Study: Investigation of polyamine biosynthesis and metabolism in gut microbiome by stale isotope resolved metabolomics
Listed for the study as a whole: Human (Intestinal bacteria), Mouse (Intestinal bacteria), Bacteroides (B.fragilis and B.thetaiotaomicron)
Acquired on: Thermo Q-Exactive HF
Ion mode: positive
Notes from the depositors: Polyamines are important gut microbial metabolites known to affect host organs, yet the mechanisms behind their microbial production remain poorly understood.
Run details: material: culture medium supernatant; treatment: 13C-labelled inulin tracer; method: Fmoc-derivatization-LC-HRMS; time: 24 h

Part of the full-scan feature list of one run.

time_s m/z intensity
167 362.128 5.1e5
167 543.221 1.1e6
167 136.076 6.7e5
168 91.039 1.9e6
168 121.101 9.1e5
168 149.045 6.4e5
168 230.045 6.2e5
168 284.100 4.8e5
168 208.064 1.4e6
169 91.039 1.8e6
169 137.132 1.1e6
169 130.154 5.4e5
169 135.117 1.5e6
169 372.100 9.3e5
170 169.133 8.2e5
170 337.126 5.0e5
170 198.125 7.4e5
170 136.021 1.8e6
170 101.096 1.7e6
171 130.154 5.5e5
171 79.055 1.9e6
171 149.045 6.1e5
172 120.024 8.9e5
172 219.110 7.9e5
173 91.039 1.9e6
173 113.096 5.7e5
173 185.128 1.1e6
173 130.154 5.1e5
174 81.070 2.4e6
174 135.117 1.4e6
174 83.086 8.7e5
174 149.045 5.9e5
174 225.060 7.2e5
175 91.039 2.0e6
175 116.053 1.8e6
175 167.081 7.9e5
175 183.149 6.6e5
175 102.128 1.2e6
176 130.123 6.1e5
176 149.045 6.5e5
177 136.021 1.8e6
177 227.139 1.1e6
178 79.055 1.8e6
178 81.070 2.3e6
178 79.055 2.0e6
178 85.065 1.1e6
178 129.127 9.1e5
178 87.081 8.8e5
179 101.096 1.7e6
179 102.092 1.6e6
179 149.045 6.7e5
179 239.079 1.4e6
179 80.050 1.3e6
180 81.070 2.4e6
180 136.021 1.8e6
180 241.085 1.4e6
180 197.119 8.8e5
180 106.992 5.3e5
180 102.092 1.5e6
180 88.040 1.1e6
180 205.097 2.7e6
180 197.138 6.7e5
180 298.134 6.3e5
181 184.058 1.2e6
181 97.065 5.6e5
181 162.076 2.9e6
181 91.039 2.1e6
181 121.065 1.9e6
181 137.060 6.0e5
183 136.021 1.8e6
183 149.045 5.9e5
184 298.116 2.8e6
184 79.055 1.9e6
184 152.070 1.5e6
184 120.081 7.5e5
184 235.019 6.3e5
184 130.966 6.2e5
184 130.154 5.0e5
184 81.070 2.4e6
184 231.112 7.3e5
185 130.008 9.4e5
185 128.951 1.1e6
185 130.050 2.1e6
186 249.123 1.2e6
186 79.055 2.1e6
186 80.050 1.1e6
186 87.081 8.6e5
186 106.992 5.7e5
186 103.076 5.1e5
186 146.062 5.0e5
186 263.139 5.9e5
187 116.053 1.8e6
187 121.101 9.1e5
188 135.117 1.3e6
188 137.132 1.0e6
188 130.008 8.7e5
188 87.045 6.5e5
189 146.062 7.7e5
189 145.059 5.5e5
189 136.021 1.8e6
